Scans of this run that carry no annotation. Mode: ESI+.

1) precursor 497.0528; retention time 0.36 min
TOP at m/z 334.996; 316.986.
HIGH at m/z 214.963.
MID at m/z 196.952; 244.966; 274.975; 226.964; 170.996; 172.953; 189.007; 256.971; 154.942; 232.972; 237.028; 298.974; 158.997.
LOW at m/z 219.017; 497.049.

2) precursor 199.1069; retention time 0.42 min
TOP at m/z 139.073; 127.073.
MID at m/z 153.087; 181.049; 199.107; 125.071.
LOW at m/z 171.074; 153.101; 151.038; 153.053; 139.038; 181.083; 149.065; 138.091; 95.048.

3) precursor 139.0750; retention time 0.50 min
TOP at m/z 139.074.
HIGH at m/z 97.065; 93.070; 111.080; 121.040.
MID at m/z 121.065; 97.051; 95.049; 83.049; 91.054; 111.044; 79.054.
LOW at m/z 95.085; 109.065; 83.086; 81.070; 110.046; 97.029.

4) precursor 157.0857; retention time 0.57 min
TOP at m/z 97.028; 157.084; 111.081; 97.065; 139.075.
HIGH at m/z 111.044; 99.044; 125.024.
MID at m/z 83.049; 139.039; 121.029; 115.075; 93.070; 95.049; 87.044; 115.039.
LOW at m/z 79.054; 121.065.

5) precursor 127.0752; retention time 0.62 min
TOP at m/z 127.073; 85.029.
HIGH at m/z 81.070; 109.065; 83.049.
MID at m/z 79.054; 81.034; 85.051; 99.080; 85.065; 109.028.
LOW at m/z 99.044.

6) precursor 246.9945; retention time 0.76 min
TOP at m/z 246.995.
HIGH at m/z 88.075.
MID at m/z 99.054; 192.855; 178.033.

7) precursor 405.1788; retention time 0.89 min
TOP at m/z 245.070; 217.075; 199.064.
HIGH at m/z 227.059.
MID at m/z 263.080; 341.164; 359.174; 235.086.
LOW at m/z 210.771; 84.022.

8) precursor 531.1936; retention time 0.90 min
TOP at m/z 371.084.
HIGH at m/z 389.094.
MID at m/z 265.006; 353.074; 246.995.
LOW at m/z 125.096; 199.064.

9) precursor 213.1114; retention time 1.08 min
TOP at m/z 213.110.
MID at m/z 111.080; 195.101; 167.070; 153.091; 151.039; 151.075; 149.097; 107.085; 169.086; 177.091.
LOW at m/z 195.065; 125.060; 95.049; 177.054; 135.081; 125.096; 113.060.

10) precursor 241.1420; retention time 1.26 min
TOP at m/z 241.141.
MID at m/z 181.086; 223.095; 99.044; 123.081; 177.091; 165.091; 205.123; 139.056; 111.080; 95.049; 136.949; 97.065.
LOW at m/z 93.029; 86.121; 91.979.

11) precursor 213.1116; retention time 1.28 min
TOP at m/z 213.110.
MID at m/z 195.101; 153.091; 167.070; 111.080; 169.086; 151.075; 167.034; 177.091.
LOW at m/z 149.096; 107.086; 125.059; 109.065; 88.076; 95.049; 165.054; 95.086; 151.040.

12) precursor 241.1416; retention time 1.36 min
TOP at m/z 241.141.
MID at m/z 181.086; 99.044; 223.096; 135.081; 177.091; 195.102; 95.049; 109.065; 97.065; 91.904; 145.102.

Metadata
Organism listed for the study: Homo sapiens
Acquired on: Q Exactive
Run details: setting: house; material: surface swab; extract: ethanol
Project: Homechem LCMS data
Repository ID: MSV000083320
